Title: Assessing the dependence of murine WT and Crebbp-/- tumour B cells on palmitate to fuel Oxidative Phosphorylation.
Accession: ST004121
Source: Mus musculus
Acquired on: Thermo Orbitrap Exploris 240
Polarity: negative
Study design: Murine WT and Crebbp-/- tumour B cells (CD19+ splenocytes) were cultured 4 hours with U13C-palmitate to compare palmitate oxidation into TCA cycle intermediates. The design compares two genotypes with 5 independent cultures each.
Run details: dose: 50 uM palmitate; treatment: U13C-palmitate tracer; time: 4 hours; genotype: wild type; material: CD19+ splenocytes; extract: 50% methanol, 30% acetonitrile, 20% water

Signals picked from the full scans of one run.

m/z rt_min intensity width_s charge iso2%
545.193 7.81 5.0e4 9 - -
714.235 7.81 3.5e4 5 - -
350.079 7.81 3.4e4 7 - -
524.201 7.83 3.3e5 7 1 -
567.238 7.83 2.8e5 8 1 7
397.004 7.83 9.1e4 9 - -
735.290 7.83 9.0e4 7 - -
320.026 7.83 8.9e4 10 1 -
664.118 7.83 6.6e4 10 - -
378.119 7.83 4.5e4 9 - -
230.039 7.83 4.5e4 8 - -
538.101 7.83 3.9e4 7 - -
327.141 7.83 3.3e4 7 - -
182.964 7.84 3.8e5 157 - -
127.051 7.84 2.2e5 9 - -
291.131 7.84 1.6e5 7 - -
481.164 7.84 1.1e5 5 - -
692.253 7.84 6.6e4 5 - -
265.021 7.84 5.7e4 8 - -
345.023 7.84 5.4e4 7 - -
229.044 7.84 5.3e4 10 - -
329.087 7.84 5.1e4 5 - -
778.326 7.84 5.1e4 8 - -
146.059 7.84 4.9e4 8 - -
185.042 7.84 4.9e4 8 - -
476.108 7.84 3.6e4 6 - -
459.170 7.84 3.5e4 4 - -
342.998 7.84 3.3e4 63 - -
74.025 7.86 1.5e5 12 - -
467.148 7.86 6.6e4 6 - -
145.058 7.86 5.5e4 7 - -
678.237 7.86 3.9e4 6 - -
168.015 7.86 3.6e4 8 - -
272.883 7.87 3.4e5 5 - -
195.906 7.87 2.6e5 4 - -
278.043 7.87 7.5e4 8 - -
311.109 7.87 5.1e4 7 - -
489.130 7.87 3.9e4 8 - -
262.145 7.87 3.2e4 39 - -
175.061 7.89 4.8e4 84 - -
